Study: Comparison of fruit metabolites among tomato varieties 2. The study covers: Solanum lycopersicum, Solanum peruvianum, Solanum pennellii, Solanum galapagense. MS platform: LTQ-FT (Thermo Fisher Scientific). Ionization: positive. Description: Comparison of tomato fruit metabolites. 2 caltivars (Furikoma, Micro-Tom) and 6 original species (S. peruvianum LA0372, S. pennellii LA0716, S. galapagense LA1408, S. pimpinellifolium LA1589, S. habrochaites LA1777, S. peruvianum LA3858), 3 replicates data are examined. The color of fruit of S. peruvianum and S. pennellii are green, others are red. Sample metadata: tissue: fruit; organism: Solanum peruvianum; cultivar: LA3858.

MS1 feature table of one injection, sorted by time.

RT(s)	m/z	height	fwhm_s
2132	379.039	7.6e4	24
2132	470.357	1.2e4	36
2132	143.118	9.3e3	24
2134	1102.699	3.9e4	972
2134	783.572	9.6e3	17
2134	1119.691	7.1e3	34
2136	377.042	7.2e4	16
2136	266.233	5.1e4	34
2136	345.282	9.7e3	16
2139	249.206	4.5e4	16
2139	1103.703	1.4e4	60
2141	758.553	4.1e4	80
2141	330.264	9.8e3	11
2141	540.621	7.6e3	21
2143	378.039	3.3e4	18
2143	295.227	2.4e4	16
2143	1101.732	8.4e3	26
2143	379.029	5.7e3	15
2145	271.188	1.2e4	75
2145	1123.641	9.0e3	36
2146	759.557	2.2e4	86
2146	745.501	7.5e3	14
2148	1101.697	5.1e4	1766
2148	381.036	2.3e4	24
2148	818.914	1.8e4	16
2148	761.580	9.2e3	26
2148	280.248	5.9e3	14
2150	757.541	9.4e3	9
2152	519.325	2.1e4	5
2153	874.641	1.5e4	7
2153	1253.531	9.0e3	23
2155	540.604	1.9e4	104
2155	143.118	9.8e3	44
2157	518.317	3.5e4	12
2157	541.281	3.4e4	44
2157	540.954	6.3e3	17
2158	309.998	2.1e4	35
2158	610.294	1.3e4	17
2158	198.185	1.3e4	102
2158	541.616	9.6e3	27
2158	369.300	9.2e3	8
2158	609.240	5.1e3	13
2160	469.347	7.9e3	51
2161	379.038	7.2e4	22
2161	1118.727	4.1e4	687
2161	249.206	4.0e4	32
2161	381.035	2.5e4	22
2161	382.029	1.6e4	78
2161	1141.656	9.9e3	25
2165	235.183	3.3e4	9
2165	142.098	2.9e4	38
2167	377.041	7.5e4	40
2167	236.184	7.0e4	37
2169	329.004	4.1e4	7
2174	379.039	7.4e4	11
2174	697.481	1.1e4	12
2175	331.002	3.9e4	16
2175	224.186	1.0e4	84
2175	760.560	8.8e3	37
2175	379.030	8.1e3	23
2177	468.309	6.3e4	11
2177	378.039	3.1e4	61
2177	239.212	1.3e4	37
2177	810.882	1.3e4	63
2177	761.580	8.6e3	11
2177	327.011	5.7e3	23
2178	266.233	4.2e4	11
2178	308.001	2.0e4	30
2178	327.005	1.3e4	13
2180	810.397	2.7e4	64
2180	1123.641	1.1e4	67
2180	253.083	5.3e3	18
2180	756.644	4.9e3	15
2181	810.433	1.0e4	30
2183	379.039	6.9e4	13
2183	541.616	1.1e4	44
2183	540.938	1.1e4	45
2185	745.501	1.2e4	37
2185	415.198	1.2e4	12
2185	609.309	5.9e3	22
2188	266.233	4.0e4	14
2188	309.998	1.7e4	10
2188	1118.685	1.2e4	88
2188	189.015	5.5e3	15
2190	381.036	2.5e4	17
2190	810.899	2.0e4	26
2190	810.448	5.9e3	17
2192	541.281	3.5e4	25
2192	794.427	1.4e4	10
2192	295.227	1.3e4	10
2192	762.491	9.1e3	23
2192	611.277	8.7e3	20
2192	540.622	8.3e3	49
2192	1253.530	7.2e3	15
2192	610.212	6.9e3	18
2193	1141.661	7.1e3	8
2195	378.046	7.8e3	58
2197	142.098	2.5e4	7
2197	249.200	3.7e3	10
2198	518.317	2.0e4	12
2200	331.248	3.0e4	8
2202	236.184	7.0e4	8
2202	810.936	9.8e3	78
2203	142.097	2.6e4	7
2203	759.556	2.5e4	39
2205	609.240	6.3e3	28
2205	540.955	6.1e3	15
2207	308.001	2.1e4	41
2207	470.357	1.4e4	80
2209	380.042	5.5e3	30
2210	236.184	7.1e4	21
2212	309.998	1.6e4	24
2212	469.347	9.1e3	35
2214	379.039	7.1e4	34
2214	266.233	4.1e4	46
2214	249.206	3.7e4	59
2214	758.584	2.8e4	114
2214	810.882	1.3e4	13
2214	343.267	9.3e3	9
2216	540.939	1.3e4	14
2216	236.177	6.1e3	16
2218	142.098	2.6e4	24
2218	207.159	6.5e3	29
2219	253.086	2.4e4	29
2219	811.400	1.4e4	14
2219	697.481	1.1e4	40
2221	239.212	1.3e4	23
2221	1120.731	1.2e4	26
2223	541.616	1.5e4	14
2223	143.118	9.8e3	31
2226	478.286	6.8e4	11
2228	478.300	2.7e4	10
2228	478.304	9.6e3	8
2228	758.508	6.4e3	27
2229	811.437	5.0e3	20
2232	377.042	7.2e4	30
2232	253.086	1.8e4	15
2232	143.118	9.4e3	10
2232	235.175	6.5e3	15
2234	143.060	9.0e3	16
2236	382.029	1.3e4	25
2237	745.502	8.5e3	21
2237	469.348	7.0e3	30
2239	381.036	2.4e4	51
2239	1253.530	8.8e3	17
2241	284.331	5.4e4	10
2241	541.281	3.2e4	57
2241	1141.660	8.6e3	33
2241	609.241	5.8e3	17
2243	295.227	8.8e4	10
2243	377.042	7.6e4	12
2243	313.237	3.1e4	10
2243	308.001	2.2e4	54
2243	921.512	1.8e4	12
2243	378.020	3.8e3	17
2244	330.264	2.2e4	10
2244	757.542	1.0e4	31
2246	142.098	2.5e4	24
2246	382.029	1.7e4	7
2246	1119.692	1.0e4	14
2248	1495.790	9.5e3	17
2249	271.188	9.3e3	34
2251	249.206	3.4e4	24
2251	486.431	1.1e4	12
2253	1119.729	2.8e4	395
2253	381.036	2.5e4	17
2253	810.883	1.2e4	40
2253	610.295	1.0e4	33
2253	756.518	6.0e3	10
2255	541.616	1.3e4	16
2255	761.580	1.1e4	95
2255	143.118	1.1e4	56
2255	1101.662	9.3e3	24
2257	142.097	2.6e4	13
2257	235.172	4.1e3	17
2258	288.253	4.6e4	5
2258	266.233	4.4e4	56
2258	253.086	1.6e4	40
2258	810.380	1.4e4	59
2260	379.039	7.6e4	8
2260	810.899	2.3e4	296
2260	380.036	1.0e4	36
2262	288.253	4.8e4	7
2262	239.212	1.3e4	61
2262	236.186	5.4e3	24
2263	540.604	1.6e4	78
2263	810.434	9.9e3	29
2263	745.500	9.6e3	15
2263	759.602	7.0e3	22
2265	379.039	7.4e4	20
2265	382.029	1.4e4	25
2265	540.621	8.3e3	42
2265	783.573	5.7e3	13
2267	224.186	8.8e3	20
2268	478.286	3.8e4	13
2270	249.206	3.2e4	8
2270	142.098	2.5e4	16
2270	540.937	1.2e4	25
2270	378.020	6.6e3	11
2272	332.280	1.8e4	22
2272	343.266	1.5e4	39
2272	759.589	1.4e4	56
2273	309.998	1.9e4	67
2273	810.936	1.0e4	64
2273	478.303	7.8e3	11
2273	811.386	6.3e3	16
2273	610.213	6.2e3	29
2275	759.557	3.3e4	86
2275	818.914	1.4e4	23
2276	470.358	1.5e4	37
2276	609.313	6.0e3	20
2278	377.042	7.2e4	25
2278	345.282	8.7e3	8
2280	1172.778	3.5e4	11
2280	358.368	2.8e4	8
2280	649.386	2.8e4	10
2280	142.097	2.3e4	11
2280	1023.456	1.4e4	13
2280	1124.643	6.6e3	24
2281	432.233	2.8e4	13
2281	299.149	2.7e4	10
2281	502.281	2.6e4	10
2281	446.254	1.8e4	15
2281	1018.021	1.8e4	8
2281	308.001	1.4e4	10
2281	792.223	9.4e3	8
2281	380.042	7.2e3	10
2283	415.207	7.4e4	11
2283	867.373	5.9e4	11
2283	249.206	3.2e4	17
2283	794.238	2.0e4	13
2283	516.296	1.7e4	7
2283	790.226	1.1e4	10
2283	432.244	1.1e4	8
2283	288.623	1.0e4	10
2283	378.045	1.0e4	13
2285	453.169	1.7e4	8
2285	253.086	1.5e4	17
2285	143.060	7.2e3	20
2288	313.238	1.5e4	10
2288	770.571	8.4e3	18
2290	142.098	2.5e4	15
2290	382.029	1.5e4	25
2290	756.574	9.5e3	13
2290	1118.686	8.1e3	17
2293	198.185	1.0e4	28
2293	345.282	6.3e3	12
2297	249.206	2.9e4	7
2297	308.001	1.9e4	20
2297	818.914	1.2e4	9
2297	469.348	9.8e3	45
2297	311.995	8.0e3	14
2297	1101.661	7.5e3	25
2298	300.290	2.9e4	12
2298	745.503	1.2e4	30
2298	757.542	1.0e4	25
2300	541.616	1.7e4	23
2300	610.295	1.4e4	12
2300	1141.661	1.3e4	27
2300	811.401	9.3e3	13
2300	385.296	9.0e3	10
2302	318.207	5.7e4	10
2302	758.585	3.4e4	127
2302	1366.848	1.4e4	11
2302	253.086	1.1e4	13
2302	1120.732	1.0e4	60
2302	811.515	7.1e3	15
2303	576.369	2.7e4	6
2303	309.998	1.9e4	22
2303	337.180	1.8e4	6
2303	535.343	1.5e4	8
2303	540.939	1.3e4	23
2303	235.175	5.3e3	8
2305	240.120	1.8e4	15
2305	758.599	1.7e4	35
2305	810.435	1.0e4	38
2306	236.184	7.4e4	34
2306	142.098	2.2e4	18
2306	609.299	1.7e4	39
2308	760.561	1.0e4	42
2308	469.348	8.6e3	17
2310	308.001	2.1e4	79
2311	541.282	3.7e4	71
2311	249.206	3.2e4	31
2311	239.212	1.3e4	17
2311	758.509	8.2e3	61
2313	812.421	9.1e3	18
2313	380.042	7.3e3	86
2313	341.251	7.0e3	21
2315	309.998	2.1e4	36
2317	394.300	9.0e3	7
2317	198.185	7.6e3	32
2317	610.297	7.5e3	18
2320	811.401	9.7e3	13
2320	327.272	8.0e3	40
2323	756.575	1.0e4	19
2325	810.383	1.5e4	48
2325	540.621	8.2e3	39
2325	759.602	5.5e3	9
2326	1128.619	1.7e4	9
2326	1118.687	8.3e3	28
2326	236.186	5.1e3	14
2326	382.024	4.4e3	12
2329	520.353	1.6e4	12
2331	811.919	3.2e4	279
2331	810.937	7.6e3	16
2334	610.212	9.4e3	18
2335	381.036	2.2e4	24
2335	1103.706	1.4e4	118
2335	224.186	9.3e3	61
2335	726.361	9.2e3	8
2335	609.241	6.3e3	22
2337	266.233	3.4e4	29
2337	745.503	1.0e4	27
2339	810.397	3.0e4	136
2339	142.098	2.1e4	57
2339	143.118	1.2e4	22
2339	271.188	8.9e3	11
2342	249.206	2.8e4	17
2342	917.620	9.9e3	48
2342	1139.615	6.6e3	12
2345	253.086	1.2e4	43
2345	730.540	8.7e3	21
2349	309.998	1.6e4	22
2349	540.939	1.4e4	64
2349	380.043	6.3e3	10
2353	311.222	3.6e4	12
2353	266.233	3.5e4	38
2353	818.915	1.1e4	85
2353	540.621	8.2e3	16
2354	433.259	2.9e4	12
2354	309.206	2.0e4	7
2354	382.030	1.6e4	57
2354	482.325	1.4e4	9
2356	249.206	3.1e4	30
2356	758.507	6.3e3	16
2356	610.303	4.6e3	10
2358	759.557	3.3e4	163
2359	541.273	6.7e3	7
2361	818.414	1.4e4	38
2363	540.947	9.4e4	490
2363	469.355	4.3e4	727
2363	293.211	1.9e4	7
2363	811.400	9.9e3	29
2365	377.042	8.0e4	36
2365	812.421	1.2e4	22
2365	810.436	1.0e4	48
2365	271.188	8.8e3	14
2365	610.214	8.0e3	12
2366	492.309	1.1e4	9
2366	143.118	1.1e4	43
2368	770.571	9.8e3	35
2368	695.468	7.2e3	17
2373	382.030	1.6e4	15
2375	609.291	2.8e4	59
2375	757.542	1.8e4	74
2375	1118.687	6.8e3	52
2375	376.016	6.2e3	12
2376	379.039	7.8e4	156
2376	755.570	1.4e4	47
2378	381.036	2.5e4	11
2378	277.216	1.8e4	9
2378	1128.617	1.7e4	11
2378	522.284	1.5e4	14
2378	758.507	1.0e4	17
2378	224.186	9.2e3	22
2379	520.332	6.9e4	12
2379	760.557	7.2e3	15
2381	433.259	2.1e4	17
2381	810.381	1.2e4	28
2381	783.575	1.2e4	31
2382	520.354	8.8e3	15
2384	254.175	7.5e3	11
2384	609.241	5.8e3	14
2384	1124.640	5.4e3	9
2385	249.206	2.6e4	25
2385	381.036	2.4e4	14
2390	546.278	6.1e3	10
2391	756.521	1.1e4	13
2391	810.936	9.5e3	24
2393	377.042	7.7e4	16
2393	541.282	4.0e4	116
2393	745.559	1.1e4	17
2393	745.502	1.0e4	31
2393	812.423	1.0e4	19
2395	454.303	8.1e3	11
2396	454.287	5.1e4	13
2396	917.621	1.8e4	41
2396	142.098	1.6e4	17
2398	454.299	2.1e4	14
2398	726.361	7.9e3	13
2399	609.291	2.9e4	18
2399	309.998	1.9e4	53
2399	271.189	8.4e3	11
2401	311.219	2.4e4	10
2401	470.358	1.5e4	54
2401	236.178	6.0e3	16
2402	377.042	7.8e4	17
2402	758.586	3.3e4	47
2402	142.098	1.8e4	30
